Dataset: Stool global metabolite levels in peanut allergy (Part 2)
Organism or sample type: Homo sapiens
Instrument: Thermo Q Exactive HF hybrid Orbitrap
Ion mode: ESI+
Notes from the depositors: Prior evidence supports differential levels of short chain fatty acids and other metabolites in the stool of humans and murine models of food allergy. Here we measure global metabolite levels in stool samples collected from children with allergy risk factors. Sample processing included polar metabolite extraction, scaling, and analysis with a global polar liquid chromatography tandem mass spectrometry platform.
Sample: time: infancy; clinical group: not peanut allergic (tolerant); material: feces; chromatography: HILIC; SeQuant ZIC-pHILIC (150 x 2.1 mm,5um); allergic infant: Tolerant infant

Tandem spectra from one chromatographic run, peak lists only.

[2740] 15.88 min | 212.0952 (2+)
| m/z | rel. int. |
|---|---|
| 58.0661 | 52 |
| 59.0500 | 6 |
| 70.0659 | 6 |
| 72.0815 | 40 |
| 79.0042 | 6 |
| 88.0764 | 21 |
| 90.0919 | 27 |
| 123.0114 | 30 |
| 168.0695 | 14 |
| 195.1126 | 25 |
| 212.0953 | 999 |

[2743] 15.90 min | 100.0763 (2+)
| m/z | rel. int. |
|---|---|
| 55.0551 | 19 |
| 56.0504 | 106 |
| 58.9331 | 9 |
| 66.7930 | 9 |
| 66.8208 | 10 |
| 72.0454 | 9 |
| 72.4676 | 11 |
| 72.4734 | 11 |
| 72.5267 | 10 |
| 75.5829 | 9 |
| 75.6166 | 10 |
| 75.6225 | 10 |
| 75.6290 | 10 |
| 77.9382 | 12 |
| 78.9102 | 9 |
| 78.9385 | 11 |
| 78.9531 | 9 |
| 78.9711 | 9 |
| 82.0658 | 35 |
| 82.4484 | 10 |
| 82.4931 | 9 |
| 82.5014 | 9 |
| 83.0860 | 17 |
| 86.2942 | 10 |
| 100.0763 | 999 |
| 104.3950 | 9 |
| 107.8713 | 17 |
| 117.0865 | 9 |

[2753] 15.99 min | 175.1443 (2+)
| m/z | rel. int. |
|---|---|
| 56.0504 | 50 |
| 67.0550 | 66 |
| 72.5419 | 21 |
| 84.0815 | 999 |
| 86.3582 | 28 |
| 130.0865 | 808 |
| 130.1227 | 135 |
| 175.1443 | 997 |

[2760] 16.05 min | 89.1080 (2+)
| m/z | rel. int. |
|---|---|
| 72.0454 | 31 |
| 72.0816 | 999 |

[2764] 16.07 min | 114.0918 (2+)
| m/z | rel. int. |
|---|---|
| 55.0551 | 54 |
| 60.0453 | 34 |
| 68.0503 | 8 |
| 69.0707 | 35 |
| 69.5352 | 6 |
| 72.0452 | 72 |
| 72.0816 | 96 |
| 72.4219 | 7 |
| 75.3811 | 8 |
| 75.4450 | 6 |
| 75.5209 | 7 |
| 75.5571 | 8 |
| 75.6122 | 7 |
| 77.9385 | 7 |
| 78.8269 | 6 |
| 78.8557 | 9 |
| 78.8804 | 6 |
| 78.9047 | 6 |
| 78.9096 | 8 |
| 78.9395 | 6 |
| 79.0549 | 44 |
| 82.2268 | 8 |
| 83.0862 | 7 |
| 96.0816 | 34 |
| 97.0653 | 10 |
| 107.8756 | 7 |
| 114.0917 | 999 |
| 132.0718 | 8 |

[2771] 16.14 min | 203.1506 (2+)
| m/z | rel. int. |
|---|---|
| 54.1223 | 20 |
| 70.0660 | 512 |
| 70.6906 | 17 |
| 71.0613 | 182 |
| 72.3743 | 19 |
| 72.4292 | 21 |
| 75.5085 | 20 |
| 78.8259 | 18 |
| 78.8323 | 17 |
| 78.8897 | 19 |
| 82.3736 | 18 |
| 82.3974 | 19 |
| 82.4416 | 17 |
| 88.0876 | 117 |
| 90.2318 | 22 |
| 96.2179 | 18 |
| 107.8686 | 22 |
| 115.0872 | 31 |
| 116.0712 | 229 |
| 121.7800 | 24 |
| 129.1389 | 22 |
| 132.0418 | 18 |
| 133.0972 | 111 |
| 158.0933 | 22 |
| 158.1291 | 101 |
| 172.1077 | 170 |
| 203.1506 | 999 |
| 218.2753 | 21 |

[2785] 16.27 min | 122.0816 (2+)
| m/z | rel. int. |
|---|---|
| 58.0662 | 106 |
| 68.0504 | 99 |
| 69.0344 | 207 |
| 69.3463 | 65 |
| 69.4284 | 54 |
| 69.5977 | 57 |
| 72.3496 | 67 |
| 72.3540 | 76 |
| 77.9374 | 69 |
| 78.7520 | 58 |
| 78.7786 | 56 |
| 78.7921 | 59 |
| 78.7976 | 57 |
| 78.8196 | 66 |
| 81.0455 | 214 |
| 82.2749 | 58 |
| 82.3427 | 57 |
| 86.0606 | 387 |
| 86.0739 | 59 |
| 86.3572 | 68 |
| 87.0449 | 100 |
| 90.1267 | 61 |
| 94.4342 | 55 |
| 96.2186 | 56 |
| 104.0713 | 640 |
| 105.0708 | 72 |
| 107.8710 | 61 |
| 122.0817 | 999 |

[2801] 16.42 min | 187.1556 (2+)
| m/z | rel. int. |
|---|---|
| 69.5328 | 23 |
| 72.0817 | 146 |
| 72.3850 | 20 |
| 72.4013 | 19 |
| 72.4581 | 19 |
| 72.4632 | 22 |
| 75.5392 | 23 |
| 75.5783 | 21 |
| 77.9364 | 19 |
| 78.8288 | 20 |
| 78.8893 | 21 |
| 78.8978 | 26 |
| 78.9434 | 25 |
| 78.9734 | 18 |
| 82.4416 | 18 |
| 86.0610 | 25 |
| 86.2883 | 21 |
| 90.3473 | 19 |
| 114.1032 | 29 |
| 115.0868 | 31 |
| 121.7772 | 23 |
| 127.1233 | 109 |
| 128.1072 | 289 |
| 132.1015 | 18 |
| 145.1339 | 24 |
| 154.0927 | 19 |
| 170.1292 | 365 |
| 187.1557 | 999 |

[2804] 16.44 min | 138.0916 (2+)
| m/z | rel. int. |
|---|---|
| 54.1214 | 51 |
| 62.2897 | 44 |
| 69.4680 | 52 |
| 69.4722 | 64 |
| 69.5141 | 48 |
| 78.8071 | 56 |
| 78.8537 | 46 |
| 78.8720 | 48 |
| 78.8960 | 87 |
| 82.3988 | 53 |
| 82.4195 | 58 |
| 82.4379 | 47 |
| 82.8565 | 54 |
| 86.2103 | 54 |
| 86.2304 | 58 |
| 86.2755 | 56 |
| 91.0554 | 58 |
| 93.0704 | 77 |
| 96.2155 | 57 |
| 100.1520 | 47 |
| 103.0554 | 52 |
| 107.8730 | 52 |
| 121.0651 | 999 |
| 121.7749 | 47 |
| 128.7766 | 47 |
| 132.0273 | 47 |
| 144.9762 | 54 |
| 153.9874 | 46 |

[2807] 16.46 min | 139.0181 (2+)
| m/z | rel. int. |
|---|---|
| 56.9658 | 999 |
| 58.1607 | 185 |
| 68.9646 | 219 |
| 74.9614 | 258 |
| 75.0302 | 225 |
| 78.1622 | 228 |
| 78.2575 | 304 |
| 78.3242 | 211 |
| 81.6364 | 210 |
| 89.3770 | 226 |
| 89.6967 | 227 |
| 93.8886 | 206 |
| 94.5445 | 195 |
| 96.2174 | 241 |
| 107.8716 | 318 |
| 120.9753 | 192 |
| 120.9864 | 244 |
| 122.0702 | 324 |
| 132.3554 | 290 |
| 159.0515 | 250 |

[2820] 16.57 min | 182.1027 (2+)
| m/z | rel. int. |
|---|---|
| 60.0454 | 25 |
| 69.0344 | 82 |
| 72.4677 | 16 |
| 75.5744 | 16 |
| 75.6105 | 18 |
| 77.9403 | 19 |
| 78.8921 | 24 |
| 78.9035 | 17 |
| 78.9299 | 17 |
| 78.9786 | 16 |
| 79.0264 | 15 |
| 82.4782 | 17 |
| 83.0497 | 26 |
| 86.2282 | 19 |
| 86.2512 | 17 |
| 86.2716 | 19 |
| 90.3273 | 23 |
| 99.2617 | 17 |
| 99.2695 | 17 |
| 99.8329 | 16 |
| 107.8757 | 25 |
| 110.0605 | 24 |
| 121.7782 | 15 |
| 129.0550 | 68 |
| 132.1607 | 15 |
| 154.1442 | 16 |
| 164.0918 | 159 |
| 182.1025 | 999 |

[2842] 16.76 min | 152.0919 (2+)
| m/z | rel. int. |
|---|---|
| 56.0502 | 24 |
| 57.0344 | 73 |
| 59.0501 | 66 |
| 60.0452 | 32 |
| 61.0293 | 33 |
| 68.0504 | 20 |
| 69.0343 | 129 |
| 70.0660 | 26 |
| 70.6918 | 23 |
| 73.0292 | 31 |
| 73.0655 | 97 |
| 75.6847 | 18 |
| 77.9369 | 27 |
| 78.8161 | 18 |
| 78.8709 | 17 |
| 86.2370 | 19 |
| 86.3558 | 18 |
| 94.4731 | 18 |
| 98.0605 | 78 |
| 99.0446 | 114 |
| 116.0711 | 34 |
| 117.0555 | 21 |
| 121.7774 | 18 |
| 134.0608 | 20 |
| 134.0811 | 176 |
| 135.0652 | 21 |
| 135.1011 | 52 |
| 152.0920 | 999 |
